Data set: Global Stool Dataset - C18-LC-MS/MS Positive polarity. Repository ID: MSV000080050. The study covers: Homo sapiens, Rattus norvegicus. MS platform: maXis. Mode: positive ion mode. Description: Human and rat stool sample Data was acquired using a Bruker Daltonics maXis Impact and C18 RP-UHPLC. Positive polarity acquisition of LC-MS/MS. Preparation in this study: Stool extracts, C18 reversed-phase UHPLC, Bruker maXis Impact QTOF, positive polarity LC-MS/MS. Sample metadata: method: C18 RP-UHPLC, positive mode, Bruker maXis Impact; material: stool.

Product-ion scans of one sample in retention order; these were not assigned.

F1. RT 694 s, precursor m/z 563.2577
# BIG PEAKS
563.258
# MID-SIZE PEAKS
221.159, 359.237, 504.238, 561.394
# SMALL PEAKS
104.106, 117.112, 127.084, 157.068, 170.045, 187.147, 201.129, 211.148, 232.935, 289.172, 293.226, 295.166, 296.215, 459.227, 500.140, 501.325, 544.118

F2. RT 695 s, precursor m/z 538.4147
# BIG PEAKS
104.105, 165.087, 184.069, 187.057, 538.419
# MID-SIZE PEAKS
99.043, 105.064, 105.107, 107.086, 124.999, 142.022, 144.080, 149.129, 155.011, 166.091, 181.026, 253.075, 287.239, 304.243, 363.098, 479.368, 536.395

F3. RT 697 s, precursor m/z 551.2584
# BIG PEAKS
523.264, 551.258
# MID-SIZE PEAKS
524.266
# SMALL PEAKS
109.101, 421.227, 423.249, 435.210, 436.216, 449.220, 451.254, 463.211, 478.227, 479.215, 494.226, 495.268, 496.278, 508.217, 521.246, 522.230, 524.359, 525.273, 549.241

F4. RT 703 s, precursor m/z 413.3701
# BIG PEAKS
149.093, 150.099, 189.125
# MID-SIZE PEAKS
105.069, 109.099, 129.083, 131.058, 151.065, 161.086, 163.045, 163.144, 175.105, 176.106, 184.019, 185.885, 188.111, 190.135, 200.994, 203.131, 203.182, 213.145, 298.291

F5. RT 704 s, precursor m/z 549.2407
# BIG PEAKS
549.242
# MID-SIZE PEAKS
521.251, 523.261
# SMALL PEAKS
120.963, 136.119, 204.142, 327.232, 420.910, 462.243, 463.203, 463.233, 477.257, 490.229, 495.260, 520.203, 522.250, 524.252, 528.469, 533.229, 546.478, 547.467, 547.500

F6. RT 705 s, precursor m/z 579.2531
# BIG PEAKS
535.262, 536.264, 537.276
# MID-SIZE PEAKS
538.272
# SMALL PEAKS
121.102, 151.109, 162.081, 191.177, 221.148, 246.128, 301.138, 395.353, 447.211, 461.216, 484.355, 506.217, 507.267, 509.224, 535.094, 537.121, 577.335, 577.400

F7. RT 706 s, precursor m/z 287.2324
# BIG PEAKS
135.075, 287.232
# MID-SIZE PEAKS
95.081, 105.074, 107.086, 109.096, 117.073, 121.097, 131.088, 133.059, 143.081, 145.099, 147.111, 149.130, 157.097, 159.107, 185.131, 187.149, 213.157, 214.165, 269.226, 285.218

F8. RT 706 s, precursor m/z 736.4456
# BIG PEAKS
165.088, 179.045, 308.086
# MID-SIZE PEAKS
162.019, 233.056, 309.089
# SMALL PEAKS
116.012, 130.048, 144.007, 164.015, 166.093, 180.046, 181.043, 205.056, 205.121, 215.046, 245.053, 290.074, 291.061, 310.086, 311.087, 428.344

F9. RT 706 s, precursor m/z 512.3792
# BIG PEAKS
142.024, 369.347
# MID-SIZE PEAKS
76.973, 95.082, 101.004, 107.083, 109.099, 135.115, 137.130, 149.129, 151.177, 155.018, 157.026, 161.130, 163.158, 165.087, 213.156, 217.189, 270.040, 280.900, 509.339, 510.328

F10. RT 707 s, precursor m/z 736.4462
# BIG PEAKS
165.088, 179.046, 308.086
# MID-SIZE PEAKS
162.019, 233.054, 309.088, 310.085
# SMALL PEAKS
130.047, 144.009, 166.092, 170.025, 180.047, 181.043, 205.059, 205.125, 234.063, 235.049, 245.055, 290.076, 291.059, 429.363

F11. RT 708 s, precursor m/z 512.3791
# BIG PEAKS
142.024
# MID-SIZE PEAKS
109.098, 110.123, 117.078, 129.095, 133.082, 163.070, 174.089, 175.145, 177.155, 191.182, 203.182, 204.074, 225.114, 243.203, 247.238, 253.056, 337.199, 362.257, 369.345, 401.480, 480.375

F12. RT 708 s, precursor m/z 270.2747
# BIG PEAKS
270.275
# MID-SIZE PEAKS
107.086, 130.145, 149.093, 155.083, 157.098, 163.106, 180.080, 182.110, 184.219, 194.105, 223.067, 252.277, 258.190, 268.261
# SMALL PEAKS
111.075, 117.961, 170.151, 185.126, 189.124, 199.068, 203.152

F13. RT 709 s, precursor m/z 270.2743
# BIG PEAKS
270.274
# MID-SIZE PEAKS
102.092, 105.064, 106.120, 107.082, 116.104, 130.122, 135.082, 141.070, 145.101, 154.080, 156.087, 157.095, 158.103, 159.130, 163.104, 167.090, 173.128, 199.155, 211.113, 252.272, 254.165

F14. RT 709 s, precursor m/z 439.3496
# BIG PEAKS
107.082, 189.160, 191.173, 201.158, 203.176, 217.187
# MID-SIZE PEAKS
105.066, 109.099, 119.084, 121.099, 123.113, 133.099, 135.114, 137.131, 147.114, 149.099, 149.130, 161.128, 165.086, 177.162, 205.193, 235.164

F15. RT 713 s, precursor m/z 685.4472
# BIG PEAKS
338.283, 449.313
# MID-SIZE PEAKS
201.116, 202.119, 219.130, 266.281, 339.284, 366.278, 381.129, 402.153, 433.293, 439.326, 440.333, 450.319, 467.319, 468.322, 548.379, 549.394, 668.420, 682.565, 683.425, 683.463

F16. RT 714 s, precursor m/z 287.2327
# BIG PEAKS
107.085, 144.095, 285.210, 287.231
# MID-SIZE PEAKS
119.081, 131.082, 133.098, 135.075, 135.110, 145.095, 147.114, 156.090, 159.117, 171.044, 175.107, 175.139, 177.119, 192.874, 213.163, 217.203, 229.152, 229.191

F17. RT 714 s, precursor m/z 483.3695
# BIG PEAKS
481.358, 483.372
# MID-SIZE PEAKS
129.099, 140.068, 149.129, 160.963, 179.140, 189.053, 195.137, 196.089, 236.884, 243.062, 316.708, 321.272, 327.223, 335.249, 341.730, 453.381, 456.976, 465.342, 466.332, 469.024

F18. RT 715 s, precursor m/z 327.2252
# BIG PEAKS
327.224
# MID-SIZE PEAKS
95.098, 97.033, 97.100, 111.118, 119.082, 131.081, 133.112, 135.114, 140.983, 144.085, 189.097, 189.162, 207.135, 220.909, 224.879, 240.261, 243.876, 265.117, 307.232, 317.192, 325.263

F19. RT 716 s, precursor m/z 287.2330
# BIG PEAKS
287.234
# MID-SIZE PEAKS
95.082, 107.084, 109.097, 133.096, 135.113, 145.103, 147.113, 149.093, 157.099, 159.114, 163.114, 164.995, 165.126, 171.111, 173.128, 199.151, 203.180, 214.160, 243.204, 269.224, 285.214

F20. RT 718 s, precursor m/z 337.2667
# BIG PEAKS
170.992, 337.265
# MID-SIZE PEAKS
76.945, 122.971, 132.006, 143.002, 144.989, 151.001, 153.012, 157.012, 159.006, 168.973, 169.010, 174.987, 184.982, 185.002, 189.005, 205.011, 211.024, 248.237, 268.262, 312.118

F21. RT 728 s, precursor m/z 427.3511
# BIG PEAKS
165.088
# MID-SIZE PEAKS
149.095, 163.108, 175.106, 177.087, 191.103, 203.102, 205.119, 217.152
# SMALL PEAKS
135.115, 137.089, 151.073, 166.089, 173.129, 177.130, 179.102, 193.112, 201.119, 203.137, 231.129, 289.207, 359.288

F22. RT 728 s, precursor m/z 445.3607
# BIG PEAKS
149.093, 165.088
# MID-SIZE PEAKS
137.094, 150.097, 151.072, 166.092, 191.103, 205.117
# SMALL PEAKS
107.084, 139.073, 145.098, 149.125, 161.091, 163.110, 177.087, 189.090, 203.103, 206.123, 219.135, 345.271, 427.345, 443.318

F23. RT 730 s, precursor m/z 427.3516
# BIG PEAKS
165.088
# MID-SIZE PEAKS
149.093, 159.112, 163.109, 166.091, 175.108, 177.089, 189.121, 191.103, 203.103, 205.118, 217.119, 219.131, 231.130
# SMALL PEAKS
109.098, 119.082, 137.092, 173.090, 175.071, 177.126, 315.125, 427.352

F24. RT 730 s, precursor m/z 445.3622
# BIG PEAKS
149.093, 165.087
# MID-SIZE PEAKS
135.077, 137.096, 150.096, 166.091, 177.085, 189.127, 191.102, 203.104, 205.120, 231.138, 427.349
# SMALL PEAKS
107.082, 135.118, 139.072, 163.109, 175.106, 178.090, 189.088, 219.134, 233.148

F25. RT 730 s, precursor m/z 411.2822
# BIG PEAKS
112.998, 169.024
# MID-SIZE PEAKS
109.099, 122.098, 123.119, 135.122, 147.112, 149.131, 161.129, 164.179, 168.974, 184.071, 185.127, 191.168, 199.110, 217.195, 229.053, 233.048, 259.196, 321.337, 393.396, 411.283

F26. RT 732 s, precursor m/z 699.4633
# BIG PEAKS
338.283, 439.328, 449.314, 467.320
# MID-SIZE PEAKS
107.086, 187.143, 215.133, 266.283, 337.271, 339.287, 340.284, 366.276, 450.318, 562.398, 563.392, 681.443, 699.469
# SMALL PEAKS
423.337, 440.334, 468.344, 580.398, 581.411

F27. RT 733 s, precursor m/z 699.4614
# BIG PEAKS
338.281, 449.314, 659.275
# MID-SIZE PEAKS
159.082, 166.091, 181.111, 233.144, 255.210, 281.180, 335.271, 339.285, 339.945, 340.263, 417.955, 439.319, 439.325, 440.331, 467.336, 468.328, 562.401, 564.420, 655.435

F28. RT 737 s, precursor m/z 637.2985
# BIG PEAKS
337.019, 393.082, 525.174, 581.236, 582.237
# MID-SIZE PEAKS
147.115, 327.223, 335.250, 338.024, 394.086, 469.113, 526.178, 637.299
# SMALL PEAKS
177.050, 189.161, 239.042, 283.107, 295.105, 328.230, 470.118, 527.180, 583.242

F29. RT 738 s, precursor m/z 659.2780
# BIG PEAKS
659.277
# MID-SIZE PEAKS
149.129, 229.154, 335.249, 341.222, 345.236, 349.274, 355.252, 581.239
# SMALL PEAKS
129.099, 157.192, 163.080, 260.962, 342.215, 342.239, 347.285, 349.183, 356.252, 370.205, 444.263, 577.767, 621.277

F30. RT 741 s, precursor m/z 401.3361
# BIG PEAKS
137.058
# MID-SIZE PEAKS
138.061, 163.073, 177.089, 191.103
# SMALL PEAKS
61.069, 94.007, 95.086, 111.116, 121.062, 125.131, 135.079, 139.063, 149.094, 151.074, 164.076, 165.102, 178.091, 179.111, 192.110, 205.118, 399.301
